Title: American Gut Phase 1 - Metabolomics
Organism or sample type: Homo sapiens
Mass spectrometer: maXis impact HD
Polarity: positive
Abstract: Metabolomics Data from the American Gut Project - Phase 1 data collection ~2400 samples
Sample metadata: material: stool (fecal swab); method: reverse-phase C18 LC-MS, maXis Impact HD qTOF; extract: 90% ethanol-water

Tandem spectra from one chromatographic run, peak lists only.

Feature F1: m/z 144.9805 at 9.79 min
{<121.964, 999>; <131.962, 152>; <144.980, 161>}

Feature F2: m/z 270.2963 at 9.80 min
{<131.082, 600>; <136.065, 800>; <174.098, 999>; <237.214, 542>; <252.196, 485>}

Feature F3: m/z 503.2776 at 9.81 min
{<179.965, 795>; <319.143, 658>; <343.122, 500>; <365.267, 727>; <377.229, 568>; <411.275, 636>; <437.200, 500>; <443.841, 477>; <457.279, 999>; <458.287, 658>; <484.361, 590>; <497.427, 522>; <501.342, 795>; <501.376, 795>}

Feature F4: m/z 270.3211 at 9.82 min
{<118.969, 762>; <189.109, 657>; <225.049, 736>; <249.213, 999>; <252.235, 631>; <268.200, 657>}

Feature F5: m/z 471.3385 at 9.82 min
{<123.056, 657>; <131.049, 473>; <400.998, 631>; <405.185, 736>; <408.109, 999>; <424.404, 500>; <439.249, 525>; <457.340, 552>; <468.270, 789>; <468.416, 789>; <468.529, 500>; <469.263, 500>; <469.345, 683>; <469.430, 552>}

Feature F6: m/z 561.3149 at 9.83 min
{<281.299, 50>; <282.278, 141>; <300.973, 66>; <309.325, 70>; <310.311, 66>; <343.797, 57>; <409.261, 50>; <425.190, 52>; <475.988, 55>; <515.326, 143>; <516.970, 50>; <558.966, 59>; <559.381, 999>; <559.514, 217>}

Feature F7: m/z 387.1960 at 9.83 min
{<95.084, 33>; <163.080, 57>; <184.884, 36>; <218.914, 42>; <233.032, 36>; <251.134, 50>; <283.148, 38>; <286.978, 40>; <341.195, 142>; <346.991, 43>; <350.211, 62>; <385.257, 251>; <385.298, 66>; <387.196, 999>}

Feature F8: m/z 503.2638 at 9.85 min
{<90.975, 320>; <145.159, 390>; <170.059, 270>; <183.064, 260>; <236.243, 370>; <307.186, 330>; <414.991, 250>; <437.188, 230>; <444.097, 240>; <457.277, 999>; <458.272, 340>; <500.366, 230>; <501.346, 670>; <501.379, 580>}

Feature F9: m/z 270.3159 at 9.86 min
{<85.102, 50>; <270.312, 999>}

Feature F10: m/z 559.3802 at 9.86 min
{<87.039, 55>; <103.032, 55>; <124.087, 51>; <226.945, 69>; <241.102, 55>; <277.164, 77>; <367.196, 59>; <371.144, 61>; <389.275, 71>; <502.319, 51>; <515.314, 220>; <516.352, 51>; <557.371, 92>; <559.379, 999>}

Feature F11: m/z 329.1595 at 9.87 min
{<90.977, 124>; <160.967, 84>; <165.103, 72>; <240.192, 60>; <243.883, 48>; <247.206, 50>; <254.253, 67>; <263.889, 45>; <273.165, 53>; <294.217, 57>; <310.302, 48>; <326.385, 76>; <327.244, 55>; <329.156, 999>}

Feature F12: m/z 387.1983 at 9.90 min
{<82.944, 80>; <162.047, 43>; <229.172, 40>; <341.185, 89>; <385.253, 231>; <385.286, 179>; <387.200, 999>}
